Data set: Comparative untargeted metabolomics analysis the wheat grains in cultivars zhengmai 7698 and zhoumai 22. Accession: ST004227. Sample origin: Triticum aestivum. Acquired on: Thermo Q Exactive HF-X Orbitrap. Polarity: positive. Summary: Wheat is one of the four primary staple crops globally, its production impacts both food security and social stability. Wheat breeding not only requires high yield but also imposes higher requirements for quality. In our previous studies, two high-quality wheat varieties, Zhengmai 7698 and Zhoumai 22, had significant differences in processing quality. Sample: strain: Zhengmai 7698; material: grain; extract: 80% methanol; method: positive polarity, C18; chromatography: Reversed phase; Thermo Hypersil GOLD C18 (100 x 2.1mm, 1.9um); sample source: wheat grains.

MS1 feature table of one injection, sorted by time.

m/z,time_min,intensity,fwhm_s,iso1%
288.9220,10.53,1.7e7,9,-
436.2350,10.53,7.7e6,6,27
375.2683,10.53,5.5e6,6,-
303.2693,10.53,4.9e6,4,-
401.2766,10.53,4.1e6,6,-
707.1691,10.54,1.6e7,6,70
221.6458,10.54,5.6e6,7,-
283.0216,10.54,3.6e6,6,-
540.5355,10.54,1.4e7,5,41
311.2190,10.54,6.8e6,42,-
466.5344,10.54,4.9e6,5,-
565.5666,10.54,4.9e6,10,-
854.4894,10.54,4.1e6,10,-
614.3409,10.55,3.6e6,5,-
929.2255,10.56,4.7e6,8,92
467.2445,10.57,1.3e7,5,34
451.3185,10.57,1.1e7,5,-
437.2053,10.57,1.0e7,6,-
415.2222,10.57,9.2e6,6,22
133.0347,10.57,9.1e6,8,-
696.5539,10.57,8.1e6,4,42
776.5671,10.57,3.7e6,14,-
391.2846,10.58,1.4e7,5,21
163.0391,10.58,1.1e7,6,-
149.0234,10.58,1.1e7,5,-
599.1772,10.58,7.4e6,6,-
604.4978,10.58,5.4e6,3,-
487.2792,10.58,4.5e6,5,-
718.6471,10.59,1.6e7,5,51
321.2106,10.59,9.4e6,5,23
181.0497,10.59,7.1e6,5,-
389.1979,10.59,6.7e6,5,-
369.2849,10.59,6.1e6,4,-
856.2071,10.59,5.1e6,6,64
419.3491,10.59,4.7e6,5,-
603.4660,10.59,4.5e6,4,-
600.4960,10.59,4.0e6,6,-
631.4655,10.60,2.0e7,4,39
699.4522,10.60,9.7e6,4,33
369.2088,10.60,9.3e6,5,29
